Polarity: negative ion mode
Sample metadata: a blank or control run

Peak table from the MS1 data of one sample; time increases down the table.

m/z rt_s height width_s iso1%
260.042 9 1.5e5 12 -
239.139 9 1.5e5 58 -
186.996 15 1.3e5 46 -
162.029 15 1.1e5 42 -
266.030 22 8.3e4 14 -
136.039 22 8.0e4 8 -
177.988 24 1.3e5 56 -
368.053 24 1.2e5 54 -
235.120 24 1.2e5 17 -
98.965 24 9.2e4 14 -
208.038 26 1.6e5 16 -
122.006 26 1.2e5 42 -
123.001 26 1.0e5 32 -
102.063 28 1.0e5 26 -
135.018 28 1.0e5 48 -
388.032 29 1.5e5 18 -
172.014 29 1.2e5 22 -
199.133 29 1.1e5 18 -
284.031 29 1.1e5 13 -
160.507 29 1.0e5 32 -
149.944 29 9.6e4 14 -
193.025 31 1.7e5 46 -
258.005 31 8.1e4 22 -
257.238 33 1.3e5 24 -
212.009 33 1.3e5 26 -
241.047 33 1.1e5 26 -
259.009 35 1.3e5 16 -
251.024 35 1.2e5 24 -
193.512 35 1.2e5 22 -
116.985 35 9.8e4 30 -
289.010 37 1.3e5 42 -
150.042 37 8.8e4 36 -
211.007 39 1.1e5 14 -
255.026 39 1.1e5 12 -
264.034 39 1.0e5 34 -
317.052 39 1.0e5 14 -
167.008 39 1.0e5 40 -
119.033 39 9.6e4 44 -
334.030 39 8.9e4 20 -
161.017 41 1.2e5 32 -
143.008 41 1.1e5 18 -
237.015 41 8.7e4 16 -
218.023 43 1.3e5 86 -
178.024 43 1.2e5 20 -
282.279 43 1.0e5 44 -
162.996 43 1.0e5 12 -
128.070 43 9.2e4 16 -
83.012 43 7.7e4 24 -
180.522 47 1.7e5 18 -
183.003 47 1.3e5 16 -
377.140 47 1.1e5 56 -
116.042 47 1.1e5 20 -
149.009 47 9.5e4 28 -
296.031 47 9.0e4 22 -
375.047 47 8.8e4 12 -
233.040 49 9.8e4 22 -
232.025 49 8.8e4 10 -
152.011 52 9.2e4 20 -
140.034 52 8.3e4 26 -
101.006 53 1.3e5 40 -
103.997 53 1.2e5 69 -
327.037 53 1.2e5 28 -
395.046 53 1.1e5 48 -
165.065 53 8.7e4 26 -
312.026 53 8.2e4 10 -
141.936 55 1.3e5 16 -
295.021 55 1.1e5 26 -
211.025 55 1.0e5 26 -
232.046 55 9.1e4 12 -
315.037 55 6.5e4 16 -
210.025 57 1.2e5 36 -
368.035 57 9.7e4 20 -
127.038 57 7.9e4 20 -
275.042 59 1.2e5 36 -
235.120 61 1.5e5 16 -
330.290 61 9.0e4 16 -
170.081 61 8.2e4 16 -
393.058 63 1.5e5 52 -
187.512 63 1.2e5 24 -
172.956 65 1.2e5 18 -
210.050 65 1.0e5 22 -
124.050 65 9.3e4 28 -
161.017 67 1.0e5 20 -
92.024 69 1.4e5 24 -
215.020 69 1.2e5 40 -
182.010 69 7.5e4 28 -
111.055 69 7.1e4 12 -
238.046 71 1.3e5 32 -
337.021 71 1.2e5 14 -
166.009 71 1.1e5 30 -
173.993 71 9.5e4 14 -
149.944 71 8.9e4 60 -
95.024 71 8.4e4 12 -
212.009 73 1.1e5 38 -
277.183 73 1.1e5 46 -
266.031 73 9.7e4 10 -
124.982 73 9.5e4 44 -
114.935 75 1.3e5 46 -
237.015 75 1.2e5 40 -
296.042 75 1.2e5 20 -
123.001 75 1.2e5 33 -
112.002 75 9.2e4 28 -
160.507 75 8.8e4 22 -
237.004 77 1.5e5 58 -
220.177 77 1.5e5 24 -
293.053 77 1.1e5 42 -
396.023 77 9.7e4 26 -
275.042 77 8.9e4 12 -
172.096 77 8.8e4 26 -
357.047 79 1.7e5 20 -
164.679 79 1.4e5 36 -
102.063 79 1.3e5 52 -
174.980 79 1.0e5 20 -
232.025 79 9.9e4 27 -
164.003 81 1.5e5 20 -
138.942 81 1.2e5 65 -
210.025 81 1.1e5 22 -
204.023 81 1.1e5 14 -
271.227 83 1.0e5 18 -
256.010 83 7.8e4 24 -
226.991 83 7.7e4 20 -
270.026 85 1.6e5 235 -
327.037 85 1.5e5 141 -
193.025 85 1.3e5 26 -
208.010 85 1.1e5 12 -
251.024 85 1.1e5 44 -
260.042 85 1.0e5 48 -
183.003 85 8.8e4 20 -
124.961 87 1.2e5 14 -
255.026 87 1.1e5 49 -
155.045 87 9.8e4 29 -
88.004 87 7.3e4 14 -
368.035 89 1.3e5 36 -
276.015 89 1.3e5 12 -
152.070 89 1.2e5 67 -
311.042 89 1.2e5 12 -
180.522 89 1.2e5 18 -
105.018 89 1.0e5 41 -
235.120 89 9.1e4 10 -
256.036 91 1.1e5 24 -
116.985 91 7.9e4 24 -
208.038 93 1.3e5 12 -
177.988 93 1.2e5 16 -
169.998 93 8.9e4 52 -
289.010 93 7.9e4 18 -
238.036 95 1.7e5 204 -
278.042 95 1.3e5 87 -
128.070 95 1.2e5 42 -
257.238 97 1.7e5 54 -
250.036 97 1.5e5 52 -
275.031 97 1.2e5 47 -
215.019 97 1.1e5 18 -
285.269 97 1.1e5 8 -
210.050 97 9.3e4 14 -
156.011 97 7.6e4 16 -
228.204 99 1.3e5 91 -
149.508 99 1.1e5 14 -
157.964 99 9.7e4 22 -
148.009 99 9.3e4 10 -
303.231 101 1.6e5 20 -
239.128 101 1.3e5 10 -
341.279 101 9.6e4 16 -
269.247 103 1.5e5 214 -
299.200 103 1.2e5 10 -
95.979 103 1.1e5 22 -
284.031 103 9.5e4 20 -
316.021 103 7.5e4 22 -
205.158 105 1.7e5 12 -
199.096 105 1.3e5 102 -
377.002 105 1.2e5 10 -
110.071 105 1.2e5 30 -
178.024 105 1.0e5 26 -
174.980 107 9.1e4 32 -
151.005 109 1.6e5 8 -
131.034 109 1.6e5 34 -
216.999 109 1.3e5 71 -
277.183 109 1.2e5 14 -
208.044 109 9.0e4 22 -
141.090 111 1.6e5 40 -
155.070 111 1.4e5 24 -
125.036 111 1.2e5 78 -
357.047 111 1.1e5 62 -
116.024 111 9.3e4 30 -
296.042 111 8.7e4 20 -
187.512 113 1.0e5 14 -
204.017 113 1.0e5 67 -
316.042 113 9.3e4 16 -
201.112 115 1.7e5 14 -
162.029 115 9.8e4 20 -
249.999 115 9.4e4 22 -
172.014 117 1.2e5 89 -
235.009 117 8.0e4 20 -
199.096 119 1.7e5 14 -
183.101 119 1.6e5 14 -
173.080 119 1.5e5 143 -
125.006 119 1.4e5 42 -
142.014 119 1.1e5 30 -
149.976 119 8.3e4 12 -
192.003 119 7.9e4 35 -
377.140 121 1.6e5 38 -
